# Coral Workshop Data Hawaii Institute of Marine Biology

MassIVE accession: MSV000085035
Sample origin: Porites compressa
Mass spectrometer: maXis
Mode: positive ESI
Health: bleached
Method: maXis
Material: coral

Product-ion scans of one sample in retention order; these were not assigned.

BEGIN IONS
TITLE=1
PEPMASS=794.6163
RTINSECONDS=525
135.007 8
149.068 6
184.074 100
185.075 23
194.128 11
227.959 8
270.976 7
405.180 8
449.207 7
583.836 9
679.259 10
792.482 7
792.589 6
794.606 19
END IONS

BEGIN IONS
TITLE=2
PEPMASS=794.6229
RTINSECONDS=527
184.074 100
185.073 9
294.927 8
329.859 8
387.252 9
439.208 10
532.313 9
587.786 10
607.519 10
639.832 8
665.789 11
682.780 9
788.540 11
792.612 9
END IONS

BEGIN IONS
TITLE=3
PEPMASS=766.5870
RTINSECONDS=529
184.073 100
185.076 10
186.080 5
482.363 5
END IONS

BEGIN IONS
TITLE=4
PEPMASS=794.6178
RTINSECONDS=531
104.103 11
158.971 11
183.117 11
184.074 100
186.078 13
213.177 15
226.947 10
242.926 12
451.238 10
453.185 11
656.995 10
731.494 16
791.471 11
794.614 16
END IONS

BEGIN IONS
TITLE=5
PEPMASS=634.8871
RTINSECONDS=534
158.968 15
226.952 100
228.957 13
277.180 15
283.105 13
294.943 13
296.157 15
301.210 14
311.261 13
344.878 14
362.921 27
527.205 12
537.153 14
618.328 15
END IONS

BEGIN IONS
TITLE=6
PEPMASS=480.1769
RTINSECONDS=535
185.066 9
200.876 14
209.911 9
218.888 30
220.885 42
228.884 24
230.893 11
301.197 31
303.193 14
321.127 9
438.819 9
439.142 100
440.144 20
441.143 79
END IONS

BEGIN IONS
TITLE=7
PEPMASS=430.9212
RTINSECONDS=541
123.045 15
158.963 55
226.952 100
227.953 17
235.124 12
297.993 12
312.296 11
313.284 16
317.255 11
319.158 11
370.277 14
386.289 12
429.255 13
429.309 17
END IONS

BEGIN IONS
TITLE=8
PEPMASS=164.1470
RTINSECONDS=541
95.073 9
106.059 18
119.073 15
120.082 33
121.077 16
121.093 15
132.066 16
134.098 67
135.106 100
135.151 6
136.107 13
138.084 16
148.113 22
149.129 16
END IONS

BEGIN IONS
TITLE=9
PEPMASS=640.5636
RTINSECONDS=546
144.090 26
147.084 29
175.150 31
193.161 34
209.125 26
280.272 41
297.209 29
298.207 25
356.279 41
500.471 100
501.488 27
518.493 66
638.255 32
638.537 53
END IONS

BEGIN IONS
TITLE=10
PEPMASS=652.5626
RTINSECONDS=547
111.082 59
149.136 56
158.968 69
161.020 46
166.169 56
207.179 60
226.952 80
243.949 100
310.199 54
380.872 46
430.906 57
449.244 67
581.243 59
650.526 64
END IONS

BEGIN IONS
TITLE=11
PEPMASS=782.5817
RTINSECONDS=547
184.075 100
185.076 8
297.949 7
315.030 7
360.890 8
363.166 9
372.917 7
466.877 8
488.838 7
514.200 8
608.791 7
764.566 15
765.558 11
779.564 7
END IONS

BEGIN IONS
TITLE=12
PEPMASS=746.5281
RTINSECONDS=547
129.062 27
150.974 23
200.957 29
239.129 23
278.780 22
308.910 28
336.933 100
362.934 32
396.269 23
406.941 26
498.846 22
512.820 28
544.871 27
714.381 25
END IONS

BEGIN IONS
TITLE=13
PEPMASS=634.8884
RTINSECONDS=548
95.085 15
158.967 26
183.109 17
190.046 18
226.952 100
227.957 18
294.939 26
295.184 16
362.942 15
392.758 18
437.188 15
487.774 14
569.908 18
631.178 14
END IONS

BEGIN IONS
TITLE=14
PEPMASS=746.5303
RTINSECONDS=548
135.007 35
163.102 34
184.070 35
200.951 100
226.959 44
271.000 35
336.925 99
364.216 36
404.913 46
473.905 34
527.406 38
566.785 34
603.454 64
742.449 40
END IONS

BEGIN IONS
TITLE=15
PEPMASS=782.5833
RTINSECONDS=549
104.103 12
125.004 11
158.958 12
184.073 100
185.074 19
196.074 12
242.945 10
404.931 12
440.898 14
443.334 10
452.380 10
602.779 16
652.727 11
764.628 11
END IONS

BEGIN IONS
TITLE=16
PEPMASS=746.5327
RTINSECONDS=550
184.073 36
185.080 50
226.944 37
277.173 39
336.933 100
390.847 34
404.900 41
407.185 35
413.244 39
501.882 38
589.882 34
613.326 34
632.648 38
744.641 38
END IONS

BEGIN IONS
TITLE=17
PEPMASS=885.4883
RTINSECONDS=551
226.966 8
313.073 7
430.931 6
543.305 6
583.251 13
583.289 14
584.289 18
603.453 7
683.062 9
758.539 7
816.609 12
817.485 100
818.490 55
819.500 19
END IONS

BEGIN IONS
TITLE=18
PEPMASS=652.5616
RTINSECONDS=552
103.042 18
163.947 17
179.188 16
207.182 29
226.953 49
242.919 17
243.944 17
267.252 17
309.211 31
310.912 20
424.199 16
449.277 18
552.634 17
652.558 100
END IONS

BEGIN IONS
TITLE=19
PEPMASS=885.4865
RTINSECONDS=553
106.953 12
158.965 14
191.026 13
429.233 13
583.288 17
584.280 18
610.930 13
817.481 100
817.591 13
818.495 47
818.591 21
819.488 18
819.528 12
873.796 15
END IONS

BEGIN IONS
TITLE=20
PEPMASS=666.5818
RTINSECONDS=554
158.970 71
177.166 65
195.173 69
200.946 53
217.094 56
226.951 58
277.173 63
288.935 59
297.201 100
346.902 57
415.816 60
466.858 59
541.516 58
604.463 57
END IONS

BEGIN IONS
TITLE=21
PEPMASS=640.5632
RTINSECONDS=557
169.197 32
195.176 67
196.185 34
251.121 28
265.247 31
267.275 43
297.207 100
298.206 48
357.303 30
378.923 28
379.051 32
437.178 28
480.792 30
518.480 31
END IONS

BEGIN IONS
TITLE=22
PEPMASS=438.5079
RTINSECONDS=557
91.089 7
121.068 11
179.076 6
186.227 9
222.906 7
234.928 7
266.285 7
287.185 6
322.884 7
326.866 8
371.181 6
372.186 8
391.304 11
438.501 100
END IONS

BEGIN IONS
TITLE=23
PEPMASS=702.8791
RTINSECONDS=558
135.008 16
158.965 31
200.957 20
226.953 100
279.118 13
294.939 20
322.169 14
362.928 27
365.136 13
384.140 14
389.314 15
408.873 13
438.482 13
479.837 13
END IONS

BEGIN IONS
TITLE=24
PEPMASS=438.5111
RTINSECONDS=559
171.059 4
175.038 6
186.222 10
214.251 3
235.140 10
244.885 3
254.889 8
301.205 8
332.272 5
333.118 5
371.171 9
404.101 8
436.532 5
438.506 100
END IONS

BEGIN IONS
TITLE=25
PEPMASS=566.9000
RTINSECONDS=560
95.095 20
121.106 17
145.099 19
158.966 48
207.114 16
226.956 100
227.957 18
229.170 15
294.938 22
323.183 19
329.218 16
377.316 15
385.255 23
469.361 17
END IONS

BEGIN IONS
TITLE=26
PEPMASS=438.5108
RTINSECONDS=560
107.968 6
184.889 4
214.252 7
239.167 8
242.298 6
242.937 7
242.965 4
265.191 2
268.967 6
302.080 2
323.877 4
357.136 5
371.170 4
438.506 100
END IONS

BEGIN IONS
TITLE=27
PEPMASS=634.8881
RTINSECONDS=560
143.087 17
158.963 26
159.120 17
173.137 27
203.149 17
226.953 100
230.939 22
241.203 19
247.211 19
267.207 18
309.237 17
333.251 18
431.269 17
633.147 18
END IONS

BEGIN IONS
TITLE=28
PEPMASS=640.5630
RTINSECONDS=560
105.072 17
149.132 18
171.064 19
174.954 17
226.953 32
244.217 19
262.256 19
297.207 44
298.208 29
437.181 19
518.479 16
570.823 20
637.401 21
640.555 100
END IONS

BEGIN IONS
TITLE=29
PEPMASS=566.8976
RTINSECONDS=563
135.118 15
158.965 55
175.146 14
214.088 13
226.953 100
250.176 12
256.129 13
258.930 12
267.173 13
280.900 12
362.934 18
500.808 15
532.841 12
564.841 16
END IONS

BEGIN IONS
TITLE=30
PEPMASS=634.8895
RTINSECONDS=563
105.074 13
129.986 11
140.147 13
158.965 22
208.951 11
211.154 10
226.953 100
294.848 9
294.930 18
303.232 10
335.267 13
362.926 18
383.131 10
413.256 10
END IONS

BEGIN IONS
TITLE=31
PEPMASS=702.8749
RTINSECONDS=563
152.045 14
200.956 16
226.949 100
251.112 17
294.955 15
311.121 17
329.249 12
336.921 15
359.240 13
362.918 24
364.935 13
402.361 13
430.934 13
438.503 15
END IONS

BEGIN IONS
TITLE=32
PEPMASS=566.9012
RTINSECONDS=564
118.910 15
158.965 76
226.950 100
227.956 28
228.960 13
236.912 14
267.127 15
293.238 32
294.237 20
319.221 14
320.734 15
322.869 15
337.847 16
366.307 14
END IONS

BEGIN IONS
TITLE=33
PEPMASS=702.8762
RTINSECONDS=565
90.982 18
106.952 11
158.962 21
174.953 13
226.951 100
227.955 17
288.951 15
294.937 21
362.926 42
363.946 15
386.190 12
430.916 19
645.455 13
700.478 11
END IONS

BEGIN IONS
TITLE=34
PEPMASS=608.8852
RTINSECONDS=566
133.980 12
135.000 11
146.981 13
164.927 12
200.952 100
226.954 15
235.145 13
270.974 27
301.221 14
336.924 34
378.935 15
413.243 13
428.859 13
478.338 12
END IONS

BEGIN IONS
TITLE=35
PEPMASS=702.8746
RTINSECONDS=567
158.964 13
159.968 7
181.076 6
189.164 9
226.952 100
249.141 8
289.165 7
294.948 16
362.927 17
427.874 9
430.920 7
438.811 8
565.436 8
608.765 7
END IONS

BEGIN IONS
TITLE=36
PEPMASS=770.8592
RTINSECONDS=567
135.007 13
184.075 100
185.080 25
226.950 51
294.938 19
362.923 39
380.980 14
381.308 14
413.274 15
414.292 19
430.915 38
434.926 19
543.376 15
767.891 16
END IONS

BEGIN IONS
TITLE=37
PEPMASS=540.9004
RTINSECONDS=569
135.007 18
158.965 18
197.971 15
200.954 100
203.068 14
226.947 19
270.983 12
336.185 13
407.281 12
455.390 14
525.369 13
538.284 15
538.584 18
539.365 13
END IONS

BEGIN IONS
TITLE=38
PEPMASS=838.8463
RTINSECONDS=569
226.952 100
227.953 23
294.936 29
352.948 19
362.918 78
421.198 23
430.911 63
431.915 21
431.942 22
450.257 21
474.958 22
498.901 33
542.902 26
661.747 19
END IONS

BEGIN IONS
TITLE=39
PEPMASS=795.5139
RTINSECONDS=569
158.962 10
184.074 100
185.077 13
186.107 9
226.955 12
298.907 9
430.917 10
447.903 10
455.198 10
478.781 9
516.312 9
683.126 9
717.562 11
792.586 11
END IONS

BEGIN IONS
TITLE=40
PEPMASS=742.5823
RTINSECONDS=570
124.997 15
158.973 27
184.074 100
185.077 15
200.949 27
226.951 15
264.929 14
265.970 16
336.925 30
378.892 15
404.914 32
505.865 14
547.152 17
605.556 14
END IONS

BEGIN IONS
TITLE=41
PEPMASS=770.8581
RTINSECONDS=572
158.963 20
176.978 19
184.075 91
185.074 32
216.927 18
226.951 100
227.001 22
251.190 21
294.932 22
295.946 17
307.962 17
362.921 75
569.289 19
699.453 19
END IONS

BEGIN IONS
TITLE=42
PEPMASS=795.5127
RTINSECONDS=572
184.074 100
186.081 20
226.952 25
244.910 16
404.892 17
458.910 17
493.275 19
637.519 18
640.376 17
734.516 16
737.495 26
792.594 19
793.990 17
795.505 30
END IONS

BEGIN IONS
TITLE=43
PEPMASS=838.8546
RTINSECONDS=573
184.074 27
218.931 16
226.952 29
294.940 19
362.917 32
363.937 18
364.927 16
429.725 16
430.911 100
432.928 27
498.900 52
553.298 25
786.856 17
836.517 25
END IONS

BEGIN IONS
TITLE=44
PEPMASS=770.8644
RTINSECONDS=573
158.967 21
184.073 66
226.951 100
227.974 21
298.863 15
331.155 20
362.926 29
379.184 14
404.912 14
411.199 15
430.918 43
431.931 17
607.814 15
735.482 15
END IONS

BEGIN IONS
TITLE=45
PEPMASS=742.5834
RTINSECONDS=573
174.943 14
184.075 100
185.083 11
200.956 18
226.954 25
264.921 13
265.971 11
268.933 11
314.056 14
336.929 33
357.134 11
404.910 15
536.836 11
633.836 11
END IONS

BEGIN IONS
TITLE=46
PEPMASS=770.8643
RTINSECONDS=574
158.965 24
184.074 100
185.080 21
226.947 94
270.977 22
294.946 37
362.926 67
411.195 18
414.272 30
430.909 34
435.042 20
450.896 19
540.906 21
768.598 27
END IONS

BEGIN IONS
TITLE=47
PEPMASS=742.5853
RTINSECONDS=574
135.007 11
158.969 11
177.166 10
184.072 100
200.952 15
201.975 11
226.951 21
315.659 11
336.922 39
404.909 19
681.496 13
721.809 11
739.518 10
739.973 15
END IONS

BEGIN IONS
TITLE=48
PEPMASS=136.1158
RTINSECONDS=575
93.056 6
94.065 5
95.077 7
104.049 7
106.066 27
107.072 7
117.058 5
118.070 6
120.084 35
121.090 100
122.093 16
122.961 5
134.096 12
136.114 36
END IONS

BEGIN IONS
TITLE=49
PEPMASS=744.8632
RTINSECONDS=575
113.874 15
135.000 16
184.073 100
185.069 17
200.950 25
216.921 14
226.952 25
268.968 17
273.995 14
286.899 14
336.922 65
404.916 42
406.947 25
409.329 16
END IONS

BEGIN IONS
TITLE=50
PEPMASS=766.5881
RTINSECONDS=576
89.862 13
158.967 13
184.075 100
185.077 26
186.067 14
200.953 14
226.954 37
243.231 14
292.965 13
306.168 16
362.927 16
581.545 14
705.492 29
706.488 23
END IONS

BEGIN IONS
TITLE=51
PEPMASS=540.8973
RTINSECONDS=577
135.016 17
158.966 17
163.072 14
197.978 13
200.954 100
202.989 16
253.885 14
286.882 14
349.276 14
353.263 14
376.823 14
521.314 19
539.260 13
539.389 16
END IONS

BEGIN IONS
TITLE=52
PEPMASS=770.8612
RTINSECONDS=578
135.003 10
184.076 34
200.104 15
226.954 100
294.942 19
362.929 45
363.926 24
364.934 11
430.917 55
431.099 10
431.936 12
500.825 10
639.785 11
718.844 11
END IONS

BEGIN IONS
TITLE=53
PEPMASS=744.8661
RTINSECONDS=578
106.069 20
158.965 17
184.074 100
185.077 35
200.950 46
226.951 48
227.954 19
270.984 16
336.925 61
357.239 19
406.925 25
463.324 17
488.859 18
631.767 20
END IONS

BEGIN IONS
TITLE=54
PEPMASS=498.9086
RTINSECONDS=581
90.983 17
137.010 9
158.965 100
159.972 12
162.055 9
182.897 9
226.954 37
255.108 11
319.173 9
366.915 11
427.246 9
443.381 9
481.841 9
497.308 12
END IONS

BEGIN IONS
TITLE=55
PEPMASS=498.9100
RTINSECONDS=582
90.979 12
116.050 11
158.965 40
208.947 15
226.950 100
228.961 14
229.003 10
232.920 12
268.293 13
294.930 15
301.892 12
343.254 13
478.335 14
497.358 10
END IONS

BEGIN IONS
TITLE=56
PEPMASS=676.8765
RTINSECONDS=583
123.045 21
158.962 18
200.951 100
226.951 33
265.958 27
268.939 19
301.066 16
302.906 16
319.162 17
336.926 58
379.002 17
405.926 16
499.878 16
587.135 17
END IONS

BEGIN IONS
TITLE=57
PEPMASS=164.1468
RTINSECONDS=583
106.068 20
117.056 17
118.083 14
119.058 18
120.082 59
121.096 19
132.082 15
134.099 100
135.105 71
136.108 25
147.089 13
148.110 19
149.119 26
150.119 16
END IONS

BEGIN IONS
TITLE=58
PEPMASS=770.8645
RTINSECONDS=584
125.005 12
147.005 15
184.073 68
200.953 12
226.951 100
227.955 14
279.159 13
294.941 24
309.138 13
362.930 79
370.220 16
377.299 15
430.909 58
758.676 12
END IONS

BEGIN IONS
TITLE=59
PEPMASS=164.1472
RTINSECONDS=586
93.069 11
105.053 12
119.054 12
120.082 51
122.094 14
132.082 13
134.100 64
135.106 100
136.110 12
138.093 10
148.112 17
149.119 32
150.097 11
164.144 21
END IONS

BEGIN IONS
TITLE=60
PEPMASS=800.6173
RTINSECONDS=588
132.101 34
226.953 23
270.979 18
294.946 18
298.905 18
401.934 23
472.914 22
487.075 20
583.212 19
692.812 21
760.865 18
797.526 27
798.525 24
800.606 100
END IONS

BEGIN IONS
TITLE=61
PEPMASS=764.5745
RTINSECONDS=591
158.967 22
184.073 100
200.951 20
218.916 16
226.952 44
232.889 18
288.918 23
352.909 40
362.926 16
423.939 24
457.188 16
617.111 17
682.404 19
742.838 16
END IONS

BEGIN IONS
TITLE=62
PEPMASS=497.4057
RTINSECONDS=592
90.979 12
158.966 100
178.975 11
185.886 9
226.954 67
230.938 10
343.273 12
357.386 17
359.247 11
455.332 13
456.314 10
477.774 11
486.092 11
495.390 13
END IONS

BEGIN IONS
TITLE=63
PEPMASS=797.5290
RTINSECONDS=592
158.966 10
184.075 27
200.956 9
226.951 26
283.260 8
353.271 12
478.906 8
497.401 9
519.299 8
541.365 8
594.823 9
780.672 8
795.534 20
797.518 100
END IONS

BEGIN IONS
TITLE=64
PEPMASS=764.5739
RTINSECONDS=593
184.075 100
208.209 13
209.077 13
226.951 47
229.024 14
235.130 14
321.196 16
362.919 23
421.905 14
489.904 16
588.289 15
702.458 14
705.490 31
706.518 22
END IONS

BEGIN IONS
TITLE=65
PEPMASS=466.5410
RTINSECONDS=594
90.971 8
129.989 8
150.137 7
151.075 6
192.999 6
214.254 5
261.878 8
308.075 5
313.090 5
365.255 7
381.462 6
439.171 8
463.291 6
466.537 100
END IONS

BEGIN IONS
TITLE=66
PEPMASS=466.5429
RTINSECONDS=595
128.949 66
158.962 100
214.260 76
226.950 48
242.284 51
278.102 47
294.318 56
328.097 46
332.096 44
353.277 59
384.827 55
446.364 70
451.483 67
464.283 72
END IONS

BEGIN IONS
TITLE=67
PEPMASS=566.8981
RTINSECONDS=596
158.965 35
159.971 8
200.962 11
220.208 10
226.952 100
227.960 13
282.284 7
294.932 7
337.161 7
338.218 6
344.846 6
430.303 7
437.820 6
551.236 7
END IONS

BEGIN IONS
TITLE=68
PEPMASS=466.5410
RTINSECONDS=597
129.990 8
155.016 4
209.082 3
221.960 5
226.948 5
242.282 6
263.035 4
269.145 4
271.321 3
315.154 3
325.867 4
443.024 3
464.293 3
466.535 100
END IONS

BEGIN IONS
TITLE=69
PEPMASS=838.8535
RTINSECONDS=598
158.965 19
226.950 39
270.980 34
294.937 40
323.912 18
362.923 69
404.908 21
430.913 100
431.927 18
437.191 18
498.914 32
566.884 25
635.836 24
700.755 37
END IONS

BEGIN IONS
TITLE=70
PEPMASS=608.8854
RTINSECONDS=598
198.980 9
200.953 100
202.955 9
226.953 12
261.077 13
265.956 14
268.942 8
270.976 21
271.977 8
336.926 9
338.927 9
420.850 8
472.974 8
606.441 9
END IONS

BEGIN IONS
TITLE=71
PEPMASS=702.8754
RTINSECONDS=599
158.962 59
226.953 100
270.973 7
294.939 17
336.930 7
362.926 45
363.933 11
373.166 8
401.299 8
430.907 7
504.882 8
559.479 7
628.899 7
667.386 8
END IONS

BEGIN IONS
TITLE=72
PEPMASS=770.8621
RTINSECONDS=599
158.964 8
184.074 100
185.083 8
216.922 5
226.951 45
227.959 8
294.943 8
362.926 27
391.918 6
430.909 13
431.930 6
498.909 7
566.885 5
768.588 10
END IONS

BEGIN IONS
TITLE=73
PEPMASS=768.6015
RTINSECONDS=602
158.963 7
184.075 100
185.079 8
226.953 21
294.933 5
336.932 5
362.926 17
430.916 7
766.561 6
768.598 8
END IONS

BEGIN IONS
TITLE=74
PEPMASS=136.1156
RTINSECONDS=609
91.059 7
92.053 6
95.087 4
105.062 6
106.065 9
107.064 6
118.063 6
120.082 50
121.089 100
122.091 6
124.081 5
134.097 10
136.115 15
END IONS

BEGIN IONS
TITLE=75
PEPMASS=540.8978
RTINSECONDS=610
129.989 11
135.004 24
199.000 14
200.950 100
202.989 12
226.949 28
243.941 13
270.982 18
285.179 12
298.914 14
322.866 13
336.935 13
373.181 12
378.915 13
END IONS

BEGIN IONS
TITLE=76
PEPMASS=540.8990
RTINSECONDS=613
132.989 12
135.006 30
135.053 12
158.970 15
181.087 15
200.952 100
221.148 14
226.953 22
265.961 12
268.988 12
287.310 18
325.102 17
367.208 12
483.287 13
END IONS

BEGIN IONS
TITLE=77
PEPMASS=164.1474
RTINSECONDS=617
91.060 13
107.090 13
119.075 15
120.080 30
131.072 14
133.071 11
134.097 95
135.104 100
136.108 13
147.088 12
148.114 29
149.117 13
150.126 14
164.144 41
END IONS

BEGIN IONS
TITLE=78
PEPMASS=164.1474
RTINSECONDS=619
93.069 6
93.085 8
95.059 7
106.068 13
120.080 27
121.087 9
132.077 8
134.100 31
135.104 100
136.110 17
146.097 6
149.118 26
150.124 7
162.142 8
END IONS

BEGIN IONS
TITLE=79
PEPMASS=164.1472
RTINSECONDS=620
91.059 13
107.072 8
118.068 9
119.071 10
120.082 24
121.090 8
122.090 10
134.098 53
135.104 100
136.109 30
138.096 11
147.106 9
148.112 20
149.122 20
END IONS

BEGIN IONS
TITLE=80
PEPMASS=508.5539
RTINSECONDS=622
107.968 11
135.007 11
174.961 9
226.963 9
228.955 12
232.935 11
233.911 10
239.958 12
277.144 12
330.880 12
372.160 11
389.244 12
506.539 10
508.547 100
END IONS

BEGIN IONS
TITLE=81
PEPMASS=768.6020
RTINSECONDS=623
117.028 11
158.969 11
184.074 100
185.079 19
200.957 11
226.954 68
294.937 21
362.926 46
398.932 10
430.917 19
431.903 10
584.924 11
616.807 13
733.357 11
END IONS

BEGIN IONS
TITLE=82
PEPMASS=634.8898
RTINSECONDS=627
158.964 27
159.963 4
211.040 5
226.951 100
227.960 7
248.883 4
265.970 5
294.940 6
362.927 18
440.154 5
467.401 4
478.768 5
530.788 5
538.759 5
END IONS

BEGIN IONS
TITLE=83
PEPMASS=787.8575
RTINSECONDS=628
158.958 20
200.955 18
226.955 100
294.941 29
336.923 22
352.918 19
362.925 33
373.288 22
379.924 24
380.951 22
430.917 19
444.918 24
624.892 20
731.493 70
END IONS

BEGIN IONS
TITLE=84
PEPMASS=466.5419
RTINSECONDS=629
129.987 99
158.965 100
181.012 53
194.986 93
201.055 68
226.966 82
260.945 49
294.315 41
305.252 47
312.893 51
358.150 50
385.304 64
435.479 76
464.735 54
END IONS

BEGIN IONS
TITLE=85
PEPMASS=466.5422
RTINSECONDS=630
129.988 12
158.968 9
200.942 11
214.242 13
218.943 12
226.963 14
242.282 14
246.141 15
264.982 13
305.252 15
355.068 16
358.161 12
410.255 12
466.537 100
END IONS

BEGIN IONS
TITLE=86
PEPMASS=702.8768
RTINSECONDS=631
158.964 25
226.952 100
227.954 11
228.955 7
252.966 6
292.882 8
294.940 26
295.952 7
327.247 8
362.923 30
364.957 7
430.918 18
553.905 9
670.721 7
END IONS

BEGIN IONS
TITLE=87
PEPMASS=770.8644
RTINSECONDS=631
158.964 15
184.074 70
185.080 16
226.952 93
227.955 10
294.935 24
362.925 100
430.910 38
432.925 11
438.177 10
461.047 10
479.261 10
498.888 11
768.592 10
END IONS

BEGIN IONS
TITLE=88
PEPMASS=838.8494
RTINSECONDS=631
184.078 14
218.919 20
226.952 54
227.950 15
265.967 18
294.932 26
362.923 75
363.930 15
430.912 100
431.921 15
434.938 18
498.898 36
566.888 20
646.346 14
END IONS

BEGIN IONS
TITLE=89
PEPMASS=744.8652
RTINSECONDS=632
158.965 25
184.075 47
200.954 100
216.925 19
226.951 48
235.120 19
268.937 25
270.973 25
336.929 72
349.193 19
404.905 54
406.948 33
435.307 19
472.899 46
END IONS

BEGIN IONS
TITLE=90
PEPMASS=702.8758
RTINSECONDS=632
226.952 100
227.953 11
235.139 6
294.939 13
296.950 7
354.896 9
362.932 27
363.867 7
370.893 7
394.183 6
400.323 6
430.914 11
572.866 6
625.799 6
END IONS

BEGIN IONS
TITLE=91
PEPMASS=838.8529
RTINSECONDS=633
158.963 23
226.952 63
227.965 18
239.129 15
244.172 15
270.975 28
294.945 24
336.925 30
362.929 60
430.913 100
431.919 29
498.905 26
498.957 18
566.893 27
END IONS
